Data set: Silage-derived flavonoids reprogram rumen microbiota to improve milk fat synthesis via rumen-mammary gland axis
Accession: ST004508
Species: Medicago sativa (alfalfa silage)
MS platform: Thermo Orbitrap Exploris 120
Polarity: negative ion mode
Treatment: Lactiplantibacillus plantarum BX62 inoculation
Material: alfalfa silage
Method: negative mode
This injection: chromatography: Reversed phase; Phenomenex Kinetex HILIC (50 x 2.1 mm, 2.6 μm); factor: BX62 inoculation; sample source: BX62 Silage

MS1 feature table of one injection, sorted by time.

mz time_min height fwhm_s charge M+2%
74.815 4.88 1.4e6 3 - -
847.498 4.88 7.6e6 2 1 23
241.055 4.88 6.1e6 3 - -
224.026 4.88 5.7e6 3 1 -
501.085 4.88 4.7e6 3 1 11
225.024 4.88 4.5e6 3 - -
605.440 4.88 3.8e6 12 - -
75.262 4.88 3.8e6 6 - -
761.379 4.88 3.1e6 3 1 39
279.195 4.88 2.9e6 4 1 -
510.251 4.88 2.7e6 4 1 -
251.095 4.88 2.7e6 9 - -
1095.472 4.88 2.2e6 2 1 -
821.659 4.88 1.5e6 2 1 -
511.399 4.88 1.4e6 4 1 -
389.180 4.88 1.3e6 11 - -
465.320 4.88 1.2e6 3 - -
72.993 4.88 1.1e6 38 - -
240.057 4.89 8.2e6 3 1 5
473.321 4.89 6.2e6 4 1 -
583.209 4.89 1.2e6 3 1 40
571.492 4.89 1.2e6 3 1 -
297.046 4.89 9.6e5 6 - -
376.261 4.89 2.8e6 3 1 20
795.413 4.89 2.3e6 8 1 15
547.233 4.90 5.5e6 3 1 10
367.247 4.90 5.3e6 4 1 -
265.074 4.90 2.7e6 8 - -
417.263 4.90 2.1e6 3 1 -
399.273 4.90 1.6e6 3 1 -
225.185 4.91 4.7e6 3 1 -
527.215 4.91 3.6e6 13 1 -
622.539 4.91 2.7e6 2 1 -
229.180 4.91 2.5e6 4 1 -
606.443 4.91 1.5e6 12 - -
269.211 4.91 3.7e6 3 1 -
406.271 4.91 2.0e6 3 1 35
480.308 4.91 1.5e6 5 1 37
385.269 4.92 2.6e6 3 1 -
363.252 4.92 2.4e6 3 1 -
412.305 4.92 1.4e6 3 - -
257.211 4.92 1.4e6 3 - -
779.419 4.92 1.3e6 7 - -
586.482 4.93 1.4e6 2 - -
428.336 4.93 1.0e6 3 - -
633.270 4.94 2.2e6 3 1 -
375.229 4.94 1.2e6 3 - -
451.341 4.94 2.3e6 3 1 -
325.273 4.94 9.5e5 5 - -
750.386 4.95 2.5e6 3 1 45
379.214 4.96 1.6e6 8 - -
585.414 4.96 1.1e6 8 1 -
444.278 4.96 2.5e6 6 1 -
411.131 4.96 2.1e6 9 1 -
563.430 4.96 2.0e6 3 1 -
400.261 4.96 1.4e6 3 1 27
364.284 4.96 1.3e6 3 1 -
599.408 4.96 9.6e5 3 1 -
213.185 4.98 6.8e6 2 1 -
607.254 4.98 3.0e6 2 1 -
413.288 5.00 4.8e6 2 1 -
839.404 5.00 2.7e6 8 1 13
341.268 5.00 2.2e6 3 1 -
337.310 5.00 1.4e6 3 1 -
313.273 5.00 1.4e6 3 - -
643.435 5.00 9.8e5 7 1 -
499.946 5.00 9.7e5 5 - -
389.245 5.00 5.6e6 3 1 30
607.456 5.00 3.4e6 8 1 -
451.377 5.00 2.9e6 7 1 -
507.306 5.00 2.7e6 2 1 -
356.206 5.00 2.0e6 3 - -
480.287 5.00 2.0e6 2 1 35
182.988 5.00 1.4e6 29 - -
467.336 5.00 1.3e6 3 1 -
544.236 5.00 1.1e6 2 1 -
460.908 5.00 1.0e6 11 - -
535.904 5.00 9.5e5 4 - -
329.187 5.01 4.5e6 4 1 39
489.357 5.01 2.8e6 3 1 -
438.966 5.01 1.2e6 6 - -
474.924 5.01 1.2e6 8 - -
440.962 5.01 1.2e6 5 - -
508.884 5.01 1.1e6 7 - -
472.926 5.01 1.1e6 8 - -
587.429 5.02 4.0e6 4 1 -
631.492 5.02 2.7e6 2 1 -
461.212 5.02 1.5e6 5 - -
563.251 5.02 1.4e6 7 - -
312.253 5.02 1.4e6 3 - -
458.911 5.02 1.3e6 9 - -
355.320 5.02 1.2e6 6 - -
629.233 5.02 1.1e6 7 - -
581.440 5.02 9.9e5 3 - -
1183.524 5.02 4.4e6 3 1 -
413.301 5.02 1.1e6 2 - -
681.212 5.02 9.5e5 3 - -
398.326 5.03 4.2e6 3 1 -
655.349 5.03 3.9e6 5 1 -
410.326 5.03 2.6e6 2 - -
821.533 5.03 1.4e6 4 - -
865.496 5.03 1.2e6 3 - -
840.498 5.03 1.1e6 3 - -
885.476 5.03 1.1e6 3 1 56
837.479 5.03 1.0e6 3 - -
565.266 5.03 9.9e5 4 - -
471.294 5.04 7.1e6 4 1 -
377.140 5.04 6.3e6 3 1 -
869.481 5.04 5.8e6 4 1 20
412.268 5.04 5.8e6 6 1 -
375.183 5.04 3.5e6 6 1 -
627.235 5.04 3.0e6 7 1 -
440.279 5.04 2.4e6 3 1 -
356.279 5.04 2.3e6 4 1 -
371.064 5.04 1.7e6 4 - -
391.178 5.04 1.6e6 6 - -
428.300 5.04 1.5e6 5 - -
782.377 5.04 1.2e6 4 1 50
569.298 5.04 1.1e6 12 1 -
829.474 5.04 1.1e6 3 1 -
589.518 5.04 6.0e6 4 1 15
299.026 5.04 2.4e6 3 - -
343.284 5.04 2.0e6 5 1 -
381.336 5.04 1.4e6 6 1 -
1185.530 5.04 1.4e6 3 - -
479.193 5.04 1.4e6 8 - -
1008.627 5.05 2.2e6 2 1 -
521.420 5.05 1.1e6 2 - -
369.263 5.06 7.2e6 4 1 -
453.356 5.06 2.4e6 4 1 -
537.414 5.06 1.1e6 3 1 -
334.250 5.06 2.4e6 3 1 37
307.203 5.06 1.8e6 3 - -
576.497 5.06 1.7e6 2 - -
654.254 5.06 1.7e6 7 - -
448.318 5.06 1.7e6 3 1 -
565.445 5.06 1.7e6 5 1 -
522.900 5.06 1.2e6 7 - -
407.002 5.06 9.8e5 7 - -
890.387 5.06 9.6e5 3 1 -
439.320 5.07 4.5e6 6 1 -
793.400 5.07 3.7e6 3 1 16
279.171 5.07 1.5e6 4 - -
405.004 5.07 1.3e6 7 - -
505.351 5.07 1.1e6 6 - -
327.289 5.07 1.1e6 6 - -
475.337 5.07 1.1e6 4 - -
281.210 5.07 1.1e6 4 - -
501.320 5.07 1.0e6 6 - -
488.939 5.07 9.9e5 5 - -
543.439 5.08 1.2e6 2 - -
481.351 5.08 1.0e6 4 - -
779.336 5.08 2.3e6 3 1 43
240.057 5.09 7.7e6 3 1 -
224.026 5.09 6.8e6 3 1 -
241.055 5.09 6.1e6 3 - -
625.165 5.09 5.8e6 3 1 34
225.024 5.09 5.2e6 3 - -
297.046 5.09 4.8e6 3 - -
253.092 5.09 3.4e6 7 1 -
91.022 5.09 3.1e6 2 - -
165.040 5.09 2.3e6 3 - -
589.445 5.09 1.3e6 6 - -
623.149 5.09 9.8e5 3 1 -
341.268 5.10 4.1e6 3 1 -
379.283 5.10 2.5e6 3 - -
579.497 5.10 1.9e6 8 - -
400.305 5.10 1.8e6 5 1 -
193.071 5.10 1.5e6 7 - -
527.350 5.10 1.0e6 4 - -
309.172 5.10 9.6e5 10 - -
491.372 5.10 3.0e6 3 1 -
763.341 5.10 1.4e6 2 1 -
505.424 5.10 1.1e6 2 1 -
360.266 5.11 2.9e6 3 1 35
348.253 5.11 2.1e6 4 1 -
340.284 5.11 1.6e6 4 - -
376.261 5.11 1.4e6 3 - -
561.938 5.11 1.1e6 9 - -
463.280 5.11 1.0e6 4 - -
867.183 5.12 1.8e6 7 1 109
455.409 5.12 1.5e6 2 1 -
894.202 5.12 1.5e6 6 1 73
83.377 5.12 1.2e6 1 - -
609.470 5.13 1.3e6 8 1 -
567.461 5.13 2.6e6 3 1 -
83.377 5.13 2.4e6 2 - -
874.391 5.13 1.9e6 3 1 -
81.600 5.13 1.6e6 1 - -
615.473 5.13 1.1e6 6 1 34
83.489 5.13 9.6e5 2 - -
605.275 5.14 2.2e6 3 1 -
114.169 5.14 1.8e6 2 - -
603.439 5.14 1.6e6 3 1 -
81.711 5.14 1.6e6 1 - -
563.934 5.14 1.2e6 8 3 -
134.894 5.15 4.4e6 7 - -
316.240 5.15 1.9e6 3 - -
136.891 5.15 1.4e6 7 - -
1129.538 5.15 1.3e6 4 1 -
